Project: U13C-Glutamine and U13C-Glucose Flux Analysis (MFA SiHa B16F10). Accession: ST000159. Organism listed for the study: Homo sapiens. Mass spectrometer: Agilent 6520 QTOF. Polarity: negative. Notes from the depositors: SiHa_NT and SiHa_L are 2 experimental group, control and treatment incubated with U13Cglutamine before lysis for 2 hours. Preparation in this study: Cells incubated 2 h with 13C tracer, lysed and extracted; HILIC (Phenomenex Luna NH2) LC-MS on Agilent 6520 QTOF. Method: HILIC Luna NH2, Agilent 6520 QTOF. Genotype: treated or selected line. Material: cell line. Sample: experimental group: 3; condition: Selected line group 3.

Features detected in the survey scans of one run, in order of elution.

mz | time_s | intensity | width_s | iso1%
188.058 | 945 | 2.7e3 | 13 | -
219.068 | 945 | 1.7e3 | 8 | -
603.046 | 945 | 1.5e3 | 16 | -
604.063 | 945 | 1.2e3 | 13 | -
586.048 | 945 | 1.2e3 | 11 | -
195.031 | 945 | 1.1e3 | 12 | -
174.047 | 946 | 3.6e3 | 15 | -
302.102 | 946 | 2.1e3 | 13 | -
685.200 | 946 | 1.9e3 | 11 | 38
539.097 | 946 | 1.8e3 | 16 | -
562.135 | 946 | 1.4e3 | 15 | -
588.090 | 946 | 1.4e3 | 14 | 43
584.117 | 946 | 1.3e3 | 13 | -
129.022 | 946 | 1.3e3 | 16 | -
544.127 | 947 | 3.6e3 | 13 | -
190.053 | 947 | 1.4e3 | 5 | -
545.139 | 947 | 1.3e3 | 7 | 47
561.075 | 947 | 1.2e3 | 26 | -
204.055 | 948 | 2.2e3 | 16 | -
275.101 | 948 | 1.4e3 | 10 | -
524.115 | 949 | 1.2e3 | 10 | -
517.113 | 950 | 3.2e3 | 20 | -
154.087 | 950 | 2.1e3 | 17 | -
328.993 | 951 | 1.7e3 | 10 | -
251.007 | 951 | 1.4e3 | 10 | -
335.902 | 951 | 1.1e3 | 13 | -
261.008 | 952 | 2.2e3 | 15 | -
68.052 | 952 | 2.0e3 | 20 | -
333.961 | 952 | 1.6e3 | 20 | -
441.956 | 952 | 1.2e3 | 10 | -
146.033 | 952 | 1.2e3 | 15 | -
272.003 | 953 | 3.1e3 | 20 | -
366.991 | 953 | 2.2e3 | 27 | -
149.037 | 953 | 1.7e3 | 18 | -
887.098 | 953 | 1.7e3 | 12 | -
328.999 | 953 | 1.7e3 | 15 | -
444.970 | 953 | 1.5e3 | 28 | -
524.976 | 953 | 1.4e3 | 19 | -
444.064 | 954 | 3.2e3 | 14 | 36
309.983 | 954 | 2.5e3 | 16 | -
